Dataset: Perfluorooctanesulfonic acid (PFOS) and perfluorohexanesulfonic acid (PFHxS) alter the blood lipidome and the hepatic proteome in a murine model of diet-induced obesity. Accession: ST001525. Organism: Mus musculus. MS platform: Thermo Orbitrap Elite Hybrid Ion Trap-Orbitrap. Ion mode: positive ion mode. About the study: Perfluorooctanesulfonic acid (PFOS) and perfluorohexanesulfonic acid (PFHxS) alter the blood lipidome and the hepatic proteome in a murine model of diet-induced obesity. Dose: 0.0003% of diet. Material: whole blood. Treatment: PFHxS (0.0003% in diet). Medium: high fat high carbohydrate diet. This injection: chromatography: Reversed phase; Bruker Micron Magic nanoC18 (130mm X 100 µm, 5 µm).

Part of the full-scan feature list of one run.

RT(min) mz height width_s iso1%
1.79 1220.343 9.2e6 56 116
1.79 982.255 3.3e6 53 93
1.79 502.125 3.9e5 59 -
1.79 1204.311 3.3e5 47 116
1.79 1369.381 2.3e5 31 -
1.85 924.269 1.2e7 40 89
1.85 1294.362 1.6e6 56 120
1.85 730.217 8.5e5 25 109
1.85 477.146 5.8e5 40 -
1.85 395.062 4.8e5 25 -
1.85 564.359 3.4e5 63 -
1.85 530.138 2.8e5 33 -
1.90 760.201 4.0e7 41 71
1.90 850.250 2.0e7 44 73
1.90 1146.325 1.6e7 59 108
1.90 998.287 1.4e7 40 85
1.90 776.232 1.2e7 37 62
1.90 906.259 1.2e7 38 80
1.90 628.195 1.1e7 37 43
1.90 702.213 9.6e6 34 51
1.90 980.277 7.4e6 37 86
1.90 835.238 4.3e6 40 -
1.90 1056.274 2.1e6 43 96
1.90 494.173 1.8e6 37 33
1.90 642.210 1.6e6 44 42
1.90 848.271 1.4e6 38 77
1.90 852.230 1.3e6 25 74
1.90 686.182 1.3e6 44 59
1.90 1152.320 1.1e6 53 -
1.90 857.185 1.0e6 41 81
1.90 716.229 8.6e5 41 57
1.90 864.266 8.0e5 38 74
1.90 986.253 7.5e5 37 -
1.90 1160.340 7.1e5 53 95
1.90 912.214 7.1e5 40 -
1.90 790.247 7.1e5 34 62
1.90 837.236 6.4e5 40 -
1.90 938.284 6.3e5 44 67
1.90 735.573 6.0e5 97 -
1.90 604.354 5.2e5 71 -
1.90 733.195 5.1e5 31 120
1.90 657.199 4.2e5 28 -
1.90 756.551 4.1e5 41 -
1.90 922.253 3.9e5 34 61
1.90 774.216 3.9e5 32 -
1.90 1079.303 3.4e5 31 -
1.90 1055.296 3.3e5 50 -
1.90 1234.359 3.2e5 67 101
1.90 608.384 3.2e5 61 -
1.90 543.099 3.0e5 27 -
1.90 471.060 2.1e5 61 -
1.95 499.128 8.6e6 57 -
1.95 489.055 2.5e6 108 -
1.95 501.125 1.5e6 57 -
1.95 545.079 1.1e6 26 24
1.95 546.353 1.1e6 39 30
1.95 579.106 8.4e5 101 -
1.95 564.073 5.6e5 101 -
1.95 1012.302 4.5e5 47 91
1.95 1227.339 3.8e5 22 -
1.95 693.208 3.3e5 13 113
2.01 445.120 3.0e7 26 -
2.01 374.097 2.6e6 16 -
2.01 505.087 1.2e6 57 29
2.01 393.286 1.0e6 19 -
2.01 581.113 8.5e5 16 32
2.01 359.064 6.7e5 16 -
2.01 648.380 5.8e5 63 -
2.01 434.169 4.3e5 22 -
2.01 357.049 4.0e5 37 -
2.01 508.188 3.8e5 32 -
2.01 439.125 3.7e5 29 -
2.01 433.082 3.5e5 16 -
2.01 520.333 3.2e5 63 -
2.01 385.117 2.9e5 20 -
2.01 469.081 2.5e5 35 -
2.01 543.157 2.4e5 20 -
2.01 432.067 2.2e5 20 -
2.06 559.131 1.9e8 20 51
2.06 355.070 7.7e7 16 22
2.06 554.176 6.1e7 19 51
2.06 373.098 2.3e7 16 4
2.06 519.139 1.8e7 23 33
2.06 537.149 1.0e7 23 30
2.06 376.259 7.7e6 23 22
2.06 359.028 4.7e6 59 18
2.06 563.124 3.8e6 20 25
2.06 358.066 1.5e6 16 -
2.06 558.169 1.1e6 23 -
2.06 448.116 1.0e6 57 -
2.06 462.146 1.0e6 20 -
2.06 467.102 5.8e5 20 -
2.06 539.210 5.7e5 36 -
2.06 560.327 4.9e5 57 -
2.06 619.098 4.8e5 30 45
2.06 449.113 4.5e5 59 -
2.06 399.244 4.4e5 23 -
2.06 447.123 4.2e5 26 -
2.06 534.254 3.9e5 33 -
2.06 742.494 3.8e5 17 -
